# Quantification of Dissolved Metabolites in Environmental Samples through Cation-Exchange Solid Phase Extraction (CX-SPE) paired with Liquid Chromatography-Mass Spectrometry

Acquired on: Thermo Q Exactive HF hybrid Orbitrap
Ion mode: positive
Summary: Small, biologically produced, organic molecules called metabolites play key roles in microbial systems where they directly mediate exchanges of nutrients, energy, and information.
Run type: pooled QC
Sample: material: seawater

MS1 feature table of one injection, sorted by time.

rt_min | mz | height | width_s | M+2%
3.23 | 148.112 | 2.4e4 | 18 | -
3.23 | 164.118 | 2.1e4 | 21 | -
3.23 | 318.300 | 2.1e4 | 15 | -
3.23 | 150.091 | 2.0e4 | 16 | -
3.23 | 211.108 | 2.0e4 | 16 | -
3.23 | 135.067 | 1.8e4 | 7 | -
3.23 | 210.185 | 1.7e4 | 5 | -
3.25 | 406.204 | 2.2e4 | 24 | -
3.25 | 421.233 | 2.1e4 | 11 | -
3.25 | 256.264 | 2.0e4 | 13 | -
3.25 | 228.215 | 1.9e4 | 7 | -
3.25 | 211.170 | 1.6e4 | 10 | -
3.25 | 329.171 | 1.6e4 | 9 | -
3.26 | 68.050 | 3.5e4 | 23 | -
3.26 | 109.102 | 2.8e4 | 45 | -
3.26 | 106.066 | 2.5e4 | 7 | -
3.26 | 122.043 | 2.3e4 | 26 | -
3.26 | 506.206 | 2.0e4 | 13 | -
3.26 | 94.053 | 1.9e4 | 10 | -
3.26 | 288.144 | 1.6e4 | 5 | -
3.28 | 156.066 | 3.2e4 | 21 | -
3.28 | 85.040 | 1.9e4 | 14 | -
3.29 | 240.179 | 1.1e5 | 32 | -
3.29 | 137.082 | 2.2e4 | 13 | -
3.29 | 162.055 | 2.1e4 | 18 | -
3.29 | 134.097 | 1.8e4 | 7 | -
3.29 | 206.081 | 1.8e4 | 8 | -
3.29 | 70.041 | 1.6e4 | 8 | -
3.31 | 198.185 | 3.1e4 | 208 | -
3.31 | 216.124 | 1.7e4 | 9 | -
3.33 | 253.128 | 2.8e4 | 19 | -
3.33 | 474.145 | 2.3e4 | 12 | -
3.33 | 175.098 | 2.0e4 | 10 | -
3.33 | 102.055 | 1.9e4 | 19 | -
3.33 | 89.060 | 1.9e4 | 7 | -
3.33 | 177.113 | 1.9e4 | 13 | -
3.33 | 398.265 | 1.9e4 | 5 | -
3.33 | 536.165 | 1.7e4 | 6 | -
3.34 | 121.029 | 2.9e4 | 93 | -
3.34 | 179.118 | 2.3e4 | 25 | -
3.34 | 202.108 | 2.2e4 | 29 | -
3.34 | 258.243 | 1.9e4 | 17 | -
3.34 | 152.107 | 1.8e4 | 9 | -
3.34 | 370.186 | 1.8e4 | 8 | -
3.36 | 108.045 | 2.4e4 | 11 | -
3.36 | 108.056 | 2.3e4 | 22 | -
3.36 | 182.081 | 2.1e4 | 41 | -
3.36 | 416.215 | 2.0e4 | 10 | -
3.36 | 335.159 | 1.6e4 | 8 | -
3.37 | 155.082 | 2.9e4 | 153 | -
3.37 | 154.061 | 2.5e4 | 15 | -
3.37 | 101.108 | 2.5e4 | 11 | -
3.37 | 105.074 | 2.1e4 | 14 | -
3.37 | 86.097 | 2.1e4 | 9 | -
3.39 | 663.454 | 2.3e4 | 12 | -
3.39 | 227.694 | 2.1e4 | 10 | -
3.40 | 257.152 | 7.8e4 | 52 | -
3.40 | 207.124 | 3.3e4 | 41 | -
3.40 | 467.147 | 2.6e4 | 102 | -
3.40 | 275.104 | 2.3e4 | 25 | -
3.40 | 105.070 | 1.8e4 | 11 | -
3.42 | 122.024 | 3.0e4 | 18 | -
3.44 | 143.118 | 2.0e4 | 14 | -
3.45 | 140.034 | 3.7e4 | 17 | -
3.45 | 211.297 | 3.4e4 | 85 | -
3.45 | 226.108 | 2.5e4 | 92 | -
3.45 | 252.138 | 2.0e4 | 8 | -
3.45 | 91.042 | 1.7e4 | 9 | -
3.45 | 140.959 | 1.6e4 | 7 | -
3.47 | 151.075 | 1.0e5 | 18 | -
3.47 | 171.055 | 3.0e4 | 21 | -
3.47 | 261.121 | 2.2e4 | 10 | -
3.48 | 410.183 | 2.1e4 | 25 | -
3.48 | 232.062 | 2.0e4 | 23 | -
3.48 | 251.985 | 2.0e4 | 15 | -
3.48 | 288.144 | 1.9e4 | 14 | -
3.51 | 124.112 | 2.3e4 | 13 | -
3.51 | 82.066 | 1.7e4 | 7 | -
3.51 | 164.118 | 1.6e4 | 7 | -
3.53 | 136.076 | 2.3e4 | 38 | -
3.53 | 96.058 | 2.2e4 | 23 | -
3.53 | 108.081 | 2.1e4 | 16 | -
3.53 | 61.062 | 2.0e4 | 30 | -
3.53 | 244.118 | 1.8e4 | 8 | -
3.55 | 255.112 | 6.8e4 | 12 | -
3.55 | 366.211 | 2.4e4 | 49 | -
3.55 | 299.160 | 2.1e4 | 32 | -
3.55 | 200.128 | 1.9e4 | 42 | -
3.55 | 245.079 | 1.9e4 | 8 | -
3.56 | 131.082 | 3.8e4 | 31 | -
3.56 | 215.103 | 2.3e4 | 29 | -
3.56 | 89.060 | 1.7e4 | 22 | -
3.58 | 105.045 | 1.4e5 | 30 | -
3.59 | 82.946 | 2.3e4 | 25 | -
3.59 | 82.049 | 2.0e4 | 17 | -
3.59 | 121.076 | 1.9e4 | 12 | -
3.61 | 179.118 | 2.9e4 | 22 | -
3.61 | 227.689 | 1.9e4 | 31 | -
3.62 | 147.055 | 7.9e4 | 23 | -
3.62 | 130.006 | 2.9e4 | 14 | -
3.62 | 445.667 | 2.3e4 | 13 | -
3.62 | 163.123 | 1.7e4 | 7 | -
3.64 | 133.064 | 5.7e4 | 412 | -
3.64 | 150.055 | 3.7e4 | 16 | -
3.64 | 391.190 | 2.7e4 | 43 | -
3.64 | 188.128 | 2.1e4 | 10 | -
3.65 | 168.066 | 5.6e4 | 17 | -
3.65 | 474.145 | 2.2e4 | 7 | -
3.65 | 206.118 | 1.9e4 | 15 | -
3.65 | 261.122 | 1.8e4 | 6 | -
3.65 | 345.181 | 1.8e4 | 4 | -
3.67 | 170.100 | 1.4e5 | 17 | -
3.67 | 97.085 | 4.7e4 | 12 | -
3.67 | 406.204 | 2.8e4 | 20 | -
3.67 | 141.066 | 2.6e4 | 87 | -
3.67 | 170.078 | 2.6e4 | 10 | -
3.67 | 158.097 | 2.4e4 | 21 | -
3.67 | 406.057 | 2.1e4 | 10 | -
3.67 | 218.211 | 1.9e4 | 5 | -
3.67 | 300.202 | 1.7e4 | 6 | -
3.67 | 210.185 | 1.6e4 | 10 | -
3.69 | 479.119 | 1.2e5 | 12 | -
3.69 | 125.079 | 6.3e4 | 15 | -
3.69 | 200.071 | 2.8e4 | 28 | -
3.69 | 164.107 | 2.6e4 | 53 | -
3.69 | 225.123 | 2.3e4 | 4 | -
3.69 | 216.124 | 2.2e4 | 10 | -
3.69 | 421.234 | 2.1e4 | 30 | -
3.69 | 410.375 | 1.9e4 | 10 | -
3.69 | 695.145 | 1.7e4 | 8 | -
3.70 | 463.197 | 2.3e4 | 24 | -
3.70 | 397.398 | 1.9e4 | 15 | -
3.70 | 194.129 | 1.8e4 | 17 | -
3.70 | 244.118 | 1.7e4 | 11 | -
3.72 | 125.043 | 9.3e4 | 43 | -
3.72 | 144.928 | 3.1e4 | 66 | -
3.72 | 324.077 | 3.0e4 | 132 | -
3.72 | 174.107 | 2.3e4 | 6 | -
3.72 | 105.074 | 2.0e4 | 7 | -
3.72 | 358.163 | 1.8e4 | 12 | -
3.72 | 177.114 | 1.8e4 | 7 | -
3.72 | 283.166 | 1.7e4 | 10 | -
3.73 | 173.100 | 6.9e4 | 8 | -
3.73 | 258.243 | 2.2e4 | 7 | -
3.73 | 94.041 | 2.2e4 | 10 | -
3.73 | 61.062 | 1.8e4 | 5 | -
3.75 | 154.080 | 1.5e5 | 11 | -
3.75 | 126.055 | 3.6e4 | 21 | -
3.75 | 189.066 | 2.5e4 | 11 | -
3.76 | 485.064 | 6.0e4 | 5 | -
3.76 | 175.098 | 2.4e4 | 23 | -
3.76 | 708.512 | 2.1e4 | 9 | -
3.76 | 234.185 | 1.9e4 | 15 | -
3.76 | 152.118 | 1.7e4 | 14 | -
3.78 | 273.976 | 5.3e4 | 5 | -
3.78 | 315.002 | 4.5e4 | 5 | -
3.78 | 346.118 | 3.9e4 | 5 | -
3.78 | 119.086 | 2.1e4 | 6 | -
3.78 | 108.056 | 1.8e4 | 10 | -
3.78 | 94.053 | 1.8e4 | 8 | -
3.80 | 256.264 | 2.3e4 | 19 | -
3.80 | 436.343 | 2.3e4 | 17 | -
3.81 | 208.097 | 2.0e4 | 8 | -
3.81 | 82.049 | 1.8e4 | 9 | -
3.81 | 167.082 | 1.8e4 | 14 | -
3.83 | 345.181 | 2.7e4 | 46 | -
3.83 | 158.118 | 1.8e4 | 5 | -
3.84 | 111.044 | 2.4e4 | 21 | -
3.86 | 102.055 | 5.1e4 | 13 | -
3.86 | 209.102 | 3.3e4 | 30 | -
3.86 | 84.045 | 2.7e4 | 114 | -
3.86 | 227.183 | 2.6e4 | 37 | -
3.86 | 663.453 | 2.3e4 | 48 | -
3.86 | 258.279 | 2.3e4 | 16 | -
3.86 | 154.050 | 2.2e4 | 13 | -
3.86 | 255.207 | 2.2e4 | 101 | -
3.86 | 466.991 | 2.1e4 | 8 | -
3.88 | 145.097 | 5.9e4 | 21 | -
3.88 | 424.104 | 4.5e4 | 16 | -
3.88 | 298.176 | 2.9e4 | 75 | -
3.88 | 82.066 | 2.8e4 | 25 | -
3.88 | 355.102 | 2.5e4 | 8 | -
3.88 | 111.081 | 2.3e4 | 9 | -
3.88 | 299.160 | 2.1e4 | 9 | -
3.88 | 279.159 | 2.1e4 | 8 | -
3.88 | 163.087 | 1.8e4 | 17 | -
3.89 | 132.102 | 1.5e5 | 6 | -
3.89 | 144.081 | 5.2e4 | 7 | -
3.89 | 722.510 | 4.0e4 | 115 | -
3.89 | 206.118 | 2.9e4 | 12 | -
3.89 | 314.180 | 2.9e4 | 27 | -
3.89 | 109.102 | 2.4e4 | 64 | -
3.89 | 136.971 | 2.4e4 | 62 | -
3.89 | 86.097 | 2.3e4 | 30 | -
3.89 | 261.121 | 2.1e4 | 15 | -
3.89 | 288.144 | 2.0e4 | 18 | -
3.89 | 156.138 | 1.9e4 | 9 | -
3.91 | 93.070 | 7.0e4 | 6 | -
3.91 | 80.948 | 5.6e4 | 118 | -
3.91 | 366.051 | 3.1e4 | 17 | -
3.91 | 97.065 | 2.8e4 | 48 | -
3.91 | 210.185 | 2.3e4 | 8 | -
3.91 | 173.092 | 2.2e4 | 7 | -
3.91 | 198.113 | 2.2e4 | 26 | -
3.92 | 95.050 | 1.9e4 | 18 | -
3.94 | 230.248 | 1.0e5 | 20 | -
3.94 | 128.071 | 5.8e4 | 27 | -
3.94 | 99.068 | 4.6e4 | 17 | -
3.94 | 183.113 | 2.6e4 | 17 | -
3.94 | 135.097 | 2.5e4 | 29 | -
3.94 | 220.170 | 2.4e4 | 14 | -
3.94 | 152.107 | 2.1e4 | 9 | -
3.94 | 151.033 | 2.0e4 | 42 | -
3.94 | 358.234 | 1.9e4 | 15 | -
3.94 | 216.066 | 1.9e4 | 10 | -
3.95 | 315.301 | 4.3e4 | 25 | -
3.95 | 244.264 | 3.1e4 | 55 | -
3.95 | 371.229 | 2.3e4 | 22 | -
3.95 | 410.375 | 2.1e4 | 7 | -
3.95 | 502.920 | 1.7e4 | 8 | -
3.97 | 157.170 | 5.2e4 | 98 | -
3.97 | 154.098 | 2.6e4 | 70 | -
3.97 | 506.206 | 2.5e4 | 44 | -
3.97 | 242.284 | 2.0e4 | 8 | -
3.97 | 149.060 | 2.0e4 | 40 | -
3.97 | 319.055 | 2.0e4 | 9 | -
3.97 | 294.134 | 1.9e4 | 17 | -
3.98 | 177.114 | 2.3e4 | 12 | -
3.98 | 127.050 | 2.2e4 | 26 | -
3.98 | 357.967 | 2.1e4 | 16 | -
3.98 | 140.118 | 2.1e4 | 92 | -
3.98 | 225.123 | 1.9e4 | 26 | -
3.98 | 164.136 | 1.7e4 | 11 | -
4.00 | 318.301 | 2.4e4 | 17 | -
4.00 | 195.088 | 2.2e4 | 46 | -
4.00 | 138.969 | 2.2e4 | 37 | -
4.00 | 89.060 | 2.1e4 | 7 | -
4.00 | 211.108 | 2.0e4 | 15 | -
4.00 | 136.039 | 1.9e4 | 4 | -
4.00 | 180.113 | 1.8e4 | 9 | -
4.00 | 240.142 | 1.6e4 | 8 | -
4.03 | 105.045 | 1.3e5 | 12 | -
4.03 | 258.170 | 4.1e4 | 15 | -
4.03 | 137.046 | 3.8e4 | 37 | -
4.03 | 61.049 | 2.9e4 | 217 | -
4.03 | 279.159 | 2.2e4 | 36 | -
4.03 | 158.097 | 2.2e4 | 48 | -
4.03 | 208.097 | 1.9e4 | 32 | -
4.03 | 245.079 | 1.8e4 | 9 | -
4.05 | 161.005 | 3.5e4 | 13 | -
4.05 | 254.160 | 2.4e4 | 27 | -
4.05 | 258.243 | 1.9e4 | 10 | -
4.05 | 466.991 | 1.9e4 | 8 | -
4.05 | 422.203 | 1.8e4 | 6 | -
4.05 | 154.050 | 1.6e4 | 9 | -
4.06 | 182.118 | 3.6e4 | 44 | -
4.06 | 126.077 | 2.8e4 | 17 | -
4.08 | 82.946 | 2.2e4 | 24 | -
4.08 | 366.211 | 1.9e4 | 15 | -
4.08 | 436.343 | 1.8e4 | 18 | -
4.09 | 159.999 | 2.0e4 | 10 | -
4.11 | 412.390 | 1.5e5 | 4 | -
4.11 | 172.097 | 3.3e4 | 28 | -
4.11 | 352.321 | 3.0e4 | 9 | -
4.11 | 123.081 | 2.8e4 | 78 | -
4.11 | 164.038 | 2.6e4 | 30 | -
4.11 | 82.053 | 2.0e4 | 15 | -
4.11 | 212.164 | 2.0e4 | 29 | -
4.11 | 94.053 | 1.9e4 | 7 | -
4.11 | 105.034 | 1.8e4 | 6 | -
4.11 | 230.118 | 1.7e4 | 24 | -
4.11 | 164.118 | 1.7e4 | 8 | -
4.11 | 398.264 | 1.6e4 | 4 | -
4.13 | 137.071 | 3.0e4 | 83 | -
4.13 | 461.139 | 2.4e4 | 17 | -
4.13 | 215.103 | 2.1e4 | 23 | -
4.14 | 103.956 | 2.6e4 | 20 | -
4.14 | 161.096 | 2.6e4 | 103 | -
4.14 | 316.176 | 2.3e4 | 23 | -
4.14 | 247.166 | 2.0e4 | 29 | -
4.14 | 406.057 | 1.9e4 | 15 | -
4.17 | 180.160 | 3.3e4 | 240 | -
4.19 | 191.129 | 1.7e4 | 8 | -
4.21 | 163.087 | 1.9e4 | 9 | -
4.22 | 261.121 | 2.0e4 | 15 | -
4.24 | 180.113 | 1.9e4 | 18 | -
4.25 | 126.078 | 2.9e4 | 11 | -
4.25 | 505.120 | 2.9e4 | 51 | -
4.25 | 212.898 | 2.8e4 | 27 | -
4.25 | 394.234 | 2.7e4 | 25 | -
4.25 | 421.233 | 2.3e4 | 13 | -
4.25 | 246.134 | 2.2e4 | 32 | -
4.25 | 335.978 | 1.9e4 | 34 | -
4.27 | 143.082 | 4.6e4 | 81 | -
4.27 | 175.098 | 2.8e4 | 48 | -
4.27 | 137.082 | 2.6e4 | 28 | -
4.27 | 152.118 | 2.6e4 | 20 | -
4.27 | 181.109 | 2.5e4 | 8 | -
4.27 | 299.160 | 2.3e4 | 31 | -
4.27 | 101.108 | 2.3e4 | 25 | -
4.27 | 354.337 | 2.2e4 | 11 | -
4.27 | 396.109 | 2.2e4 | 4 | -
4.27 | 164.093 | 2.1e4 | 9 | -
4.27 | 167.082 | 2.1e4 | 13 | -
4.27 | 233.152 | 1.9e4 | 6 | -
4.27 | 217.107 | 1.9e4 | 10 | -
4.27 | 708.512 | 1.9e4 | 13 | -
4.27 | 148.112 | 1.8e4 | 9 | -
4.28 | 506.206 | 2.7e4 | 22 | -
4.28 | 162.055 | 2.5e4 | 24 | -
4.28 | 131.082 | 2.2e4 | 35 | -
4.28 | 82.066 | 2.2e4 | 17 | -
4.28 | 216.124 | 2.2e4 | 27 | -
4.28 | 335.159 | 2.1e4 | 11 | -
4.28 | 416.021 | 2.1e4 | 17 | -
4.28 | 439.212 | 2.1e4 | 10 | -
4.28 | 145.097 | 2.0e4 | 11 | -
4.28 | 204.124 | 1.7e4 | 10 | -
4.30 | 275.104 | 2.3e4 | 46 | -
4.30 | 194.129 | 1.9e4 | 33 | -
4.31 | 313.996 | 5.1e4 | 126 | -
4.31 | 410.183 | 2.3e4 | 13 | -
4.31 | 196.097 | 2.2e4 | 19 | -
4.31 | 445.667 | 2.1e4 | 25 | -
4.31 | 369.101 | 2.1e4 | 10 | -
4.31 | 177.113 | 2.0e4 | 9 | -
4.31 | 239.176 | 1.9e4 | 9 | -
4.33 | 355.102 | 2.3e4 | 21 | -
4.33 | 61.062 | 2.1e4 | 42 | -
4.33 | 247.166 | 2.0e4 | 5 | -
4.33 | 227.683 | 1.8e4 | 16 | -
4.33 | 178.986 | 1.8e4 | 4 | -
4.35 | 398.125 | 3.5e4 | 75 | -
4.35 | 381.110 | 2.4e4 | 9 | -
4.35 | 140.959 | 1.8e4 | 14 | -
4.35 | 289.248 | 1.7e4 | 14 | -
4.36 | 294.033 | 3.7e4 | 114 | -
4.36 | 484.058 | 2.7e4 | 140 | -
4.36 | 207.124 | 2.3e4 | 52 | -
4.36 | 370.234 | 2.0e4 | 9 | -
4.38 | 179.118 | 2.8e4 | 30 | -
4.39 | 237.087 | 2.2e4 | 13 | -
4.41 | 143.118 | 2.3e4 | 40 | -
4.41 | 251.223 | 2.1e4 | 9 | -
4.41 | 210.185 | 1.8e4 | 8 | -
4.41 | 344.228 | 1.6e4 | 7 | -
4.43 | 227.117 | 5.5e4 | 14 | -
4.43 | 620.943 | 1.8e4 | 11 | -
4.43 | 152.118 | 1.7e4 | 7 | -
4.44 | 244.264 | 3.0e4 | 59 | -
4.44 | 240.142 | 2.5e4 | 9 | -
4.44 | 358.162 | 2.5e4 | 68 | -
4.44 | 358.234 | 2.0e4 | 10 | -
4.44 | 366.211 | 1.9e4 | 13 | -
4.44 | 261.160 | 1.9e4 | 8 | -
4.46 | 96.056 | 7.2e4 | 18 | -
4.46 | 120.056 | 4.1e4 | 10 | -
4.46 | 613.245 | 2.5e4 | 99 | -
4.46 | 135.067 | 2.2e4 | 41 | -
4.46 | 288.144 | 2.2e4 | 24 | -
4.46 | 316.176 | 2.0e4 | 17 | -
4.46 | 382.201 | 1.8e4 | 8 | -
4.46 | 164.136 | 1.7e4 | 11 | -
4.46 | 251.985 | 1.7e4 | 35 | -
4.47 | 126.078 | 3.9e4 | 44 | -
4.47 | 156.138 | 3.4e4 | 33 | -
4.47 | 91.042 | 2.7e4 | 57 | -
4.47 | 85.040 | 2.6e4 | 17 | -
4.47 | 226.211 | 2.4e4 | 31 | -
4.47 | 198.113 | 2.4e4 | 42 | -
4.47 | 220.170 | 2.2e4 | 11 | -
4.47 | 145.097 | 2.1e4 | 8 | -
4.47 | 121.076 | 2.1e4 | 13 | -
4.47 | 202.108 | 1.9e4 | 22 | -
4.49 | 420.121 | 9.7e4 | 94 | -
4.49 | 186.222 | 4.2e4 | 217 | -
4.49 | 226.122 | 3.3e4 | 150 | -
4.49 | 195.113 | 2.6e4 | 51 | -
4.49 | 97.065 | 2.3e4 | 28 | -
4.49 | 135.097 | 2.2e4 | 12 | -
4.49 | 148.112 | 2.2e4 | 24 | -
4.49 | 136.971 | 2.1e4 | 66 | -
4.49 | 289.176 | 2.0e4 | 5 | -
4.50 | 461.139 | 2.3e4 | 29 | -
4.50 | 466.991 | 2.0e4 | 24 | -
4.50 | 144.081 | 2.0e4 | 15 | -
4.52 | 288.290 | 5.6e4 | 415 | -
4.52 | 152.071 | 2.8e4 | 49 | -
4.52 | 226.053 | 2.6e4 | 207 | -
4.52 | 195.088 | 2.2e4 | 31 | -
4.52 | 234.185 | 2.1e4 | 31 | -
4.52 | 397.398 | 2.1e4 | 17 | -
4.52 | 150.092 | 1.8e4 | 10 | -
4.54 | 96.058 | 2.1e4 | 5 | -
4.55 | 405.200 | 1.0e5 | 124 | -
4.55 | 282.030 | 7.8e4 | 141 | -
4.55 | 294.952 | 5.9e4 | 132 | -
4.55 | 416.021 | 2.7e4 | 14 | -
4.55 | 167.045 | 2.5e4 | 15 | -
4.55 | 318.301 | 2.2e4 | 28 | -
